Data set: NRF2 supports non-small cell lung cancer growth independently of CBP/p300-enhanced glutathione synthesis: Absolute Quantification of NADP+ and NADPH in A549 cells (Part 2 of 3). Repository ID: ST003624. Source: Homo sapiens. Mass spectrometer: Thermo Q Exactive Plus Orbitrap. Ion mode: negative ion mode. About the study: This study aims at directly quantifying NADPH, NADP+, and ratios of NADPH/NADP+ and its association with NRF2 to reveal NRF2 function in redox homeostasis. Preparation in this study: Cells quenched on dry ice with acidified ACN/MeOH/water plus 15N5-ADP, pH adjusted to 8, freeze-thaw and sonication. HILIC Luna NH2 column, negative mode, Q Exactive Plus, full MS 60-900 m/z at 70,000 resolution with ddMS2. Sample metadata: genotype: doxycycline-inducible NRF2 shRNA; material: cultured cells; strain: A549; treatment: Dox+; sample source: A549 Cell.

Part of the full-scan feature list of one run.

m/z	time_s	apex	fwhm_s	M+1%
178.985	52	6.7e4	2	-
217.013	52	2.2e5	4	-
354.016	52	8.2e4	13	-
365.268	52	8.0e4	14	-
389.989	52	7.3e4	3	-
598.954	52	6.7e4	7	-
502.977	52	6.5e4	10	-
324.000	52	6.4e4	2	-
486.976	53	9.0e4	6	-
346.917	53	7.9e4	10	-
378.962	53	7.3e4	4	-
172.954	53	6.5e4	7	-
434.266	53	6.5e4	7	-
89.025	53	1.3e6	2	-
218.964	53	1.8e5	9	-
116.929	53	7.5e4	3	-
246.981	53	6.9e5	21	-
344.958	53	6.0e5	21	-
540.914	53	9.9e4	11	-
419.978	53	8.5e4	7	-
164.039	53	7.4e4	3	-
99.020	54	1.6e5	13	-
225.100	54	1.2e5	4	-
60.020	54	8.4e4	3	-
144.973	54	8.2e4	4	-
157.065	54	1.5e5	22	-
82.954	54	7.3e4	8	-
228.151	55	1.8e5	15	-
154.038	55	1.0e5	15	-
316.978	55	8.3e4	15	-
176.039	55	7.1e4	8	-
121.030	55	2.7e5	29	-
217.013	55	2.4e5	7	-
108.007	55	1.6e5	14	-
224.120	55	1.0e5	15	-
362.948	55	8.3e4	7	-
600.926	55	7.7e4	8	-
269.120	55	7.6e4	11	-
199.988	55	7.5e4	6	-
285.994	55	7.4e4	5	-
234.922	55	6.5e4	4	-
99.007	56	1.4e6	1	-
215.139	56	5.6e5	25	-
208.096	56	4.8e5	13	-
172.081	56	4.6e5	10	-
216.992	56	2.7e5	22	-
155.002	56	2.0e5	21	-
280.985	56	1.6e5	8	-
494.962	56	1.5e5	8	-
301.167	56	1.3e5	16	-
474.941	56	1.0e5	10	-
622.916	56	9.6e4	12	-
444.951	56	8.6e4	10	-
350.120	56	8.4e4	8	-
392.938	56	8.2e4	5	-
111.020	56	7.1e4	8	-
337.237	56	8.4e4	13	-
136.992	56	7.7e4	11	-
297.153	56	6.6e4	8	-
292.892	56	6.2e4	4	-
442.936	56	2.9e5	13	-
311.169	56	1.4e5	23	-
276.943	56	7.8e4	7	-
305.005	56	7.2e4	1	-
201.026	57	9.2e5	26	-
196.984	57	5.2e5	14	-
268.117	57	4.7e5	12	-
156.985	57	2.6e5	16	-
235.084	57	1.9e5	6	-
330.943	57	1.1e5	13	-
369.990	57	7.0e4	8	-
105.046	57	1.7e5	14	-
412.958	57	1.5e5	7	-
141.040	57	1.0e5	7	-
376.906	57	9.3e4	8	-
516.951	57	8.8e4	11	-
564.932	57	7.5e4	5	-
212.120	57	7.4e4	15	-
206.980	57	6.7e4	2	-
196.033	57	6.5e4	9	-
461.292	57	6.3e4	2	-
397.987	57	1.2e5	6	-
325.184	57	1.1e5	10	-
502.948	57	9.7e4	7	-
263.959	57	6.6e4	12	-
94.981	58	7.5e5	25	-
278.929	58	2.9e5	13	-
352.946	58	1.2e5	4	-
177.023	58	1.2e5	10	-
494.302	58	1.1e5	3	-
232.966	58	1.0e5	19	-
569.335	58	7.7e4	4	-
91.030	58	7.7e4	10	-
290.099	58	6.8e4	9	-
345.962	58	6.5e4	7	-
172.081	58	4.8e5	11	-
360.933	58	3.3e5	13	-
143.991	58	1.5e5	6	-
227.202	58	1.2e5	17	-
277.036	58	9.8e4	4	-
138.988	58	8.2e4	8	-
553.339	58	7.9e4	6	-
368.977	58	1.5e5	7	-
482.928	58	9.9e4	7	-
99.007	59	1.2e6	2	-
135.971	59	8.1e5	14	-
128.036	59	7.9e5	2	-
90.028	59	4.3e5	3	-
222.000	59	6.8e4	14	-
274.060	59	6.7e4	3	-
216.995	59	2.1e5	18	-
285.047	59	8.3e4	5	-
219.999	59	7.6e4	14	-
126.101	59	6.8e4	6	-
512.331	59	6.4e4	6	-
255.233	59	1.1e6	19	20
314.981	59	9.4e5	25	11
201.123	59	7.7e5	22	9
262.955	59	7.7e5	16	-
232.979	59	7.1e5	6	-
156.945	59	4.3e5	6	-
136.937	59	4.3e5	7	-
173.958	59	3.6e5	7	-
268.182	59	2.4e5	17	23
117.056	59	2.4e5	17	-
156.998	59	2.4e5	13	-
358.243	59	2.0e5	7	-
302.948	59	1.8e5	8	-
301.096	59	1.8e5	4	-
202.027	59	1.2e5	17	-
503.005	59	9.4e4	11	-
541.340	59	8.2e4	4	-
385.008	59	8.2e4	5	-
400.982	59	7.8e4	4	-
264.954	59	7.5e4	13	-
174.060	59	7.2e4	5	-
187.117	60	1.1e6	15	7
96.977	60	4.7e5	4	-
421.002	60	2.1e5	9	-
156.986	60	2.1e5	7	-
436.976	60	1.9e5	11	-
384.951	60	1.7e5	11	-
142.124	60	1.2e5	9	-
61.021	60	1.1e5	6	-
518.980	60	9.2e4	13	-
233.979	60	8.9e4	7	-
234.976	60	8.4e4	4	-
286.104	60	7.1e4	2	-
227.139	60	7.0e4	3	-
125.098	60	6.1e5	11	-
293.002	60	1.2e5	5	-
318.922	60	1.0e5	8	-
330.956	60	7.7e4	7	-
135.021	60	7.5e4	8	-
272.970	60	6.6e4	9	-
374.993	61	3.2e5	18	-
126.906	61	2.2e5	9	-
303.006	61	1.6e5	6	-
131.062	61	1.5e5	13	-
400.925	61	9.7e4	5	-
168.103	61	9.6e4	10	-
78.966	61	9.6e4	7	-
376.985	61	7.2e4	4	-
343.224	61	6.9e4	9	-
216.142	61	6.8e4	3	-
283.265	61	1.1e6	18	21
157.060	61	7.5e5	22	-
76.970	61	3.1e5	20	-
262.990	61	2.9e5	6	-
338.999	61	2.4e5	8	-
286.974	61	2.4e5	7	-
254.961	61	2.3e5	13	-
318.980	61	1.5e5	6	-
248.940	61	1.3e5	7	-
284.091	61	1.0e5	12	-
84.991	61	9.7e4	6	-
280.945	61	9.0e4	15	-
241.146	61	8.8e4	15	-
209.099	61	8.0e4	12	-
171.076	61	6.8e4	7	-
99.007	61	1.6e6	7	-
226.135	61	3.1e5	22	-
281.249	61	9.8e4	12	-
254.101	61	8.6e4	13	-
178.935	61	6.8e4	5	-
418.996	61	6.7e4	5	-
172.096	61	5.2e5	23	-
217.014	61	2.5e5	7	-
172.098	61	2.4e5	19	-
148.991	61	8.6e4	8	-
127.006	61	8.4e4	3	-
189.976	61	7.6e4	2	-
300.107	61	7.3e4	6	-
204.971	62	3.5e5	6	-
92.928	62	3.2e5	2	-
176.929	62	2.0e5	12	-
156.997	62	1.7e5	12	-
213.056	62	1.6e5	9	-
294.982	62	8.2e4	5	-
217.018	62	8.2e4	2	-
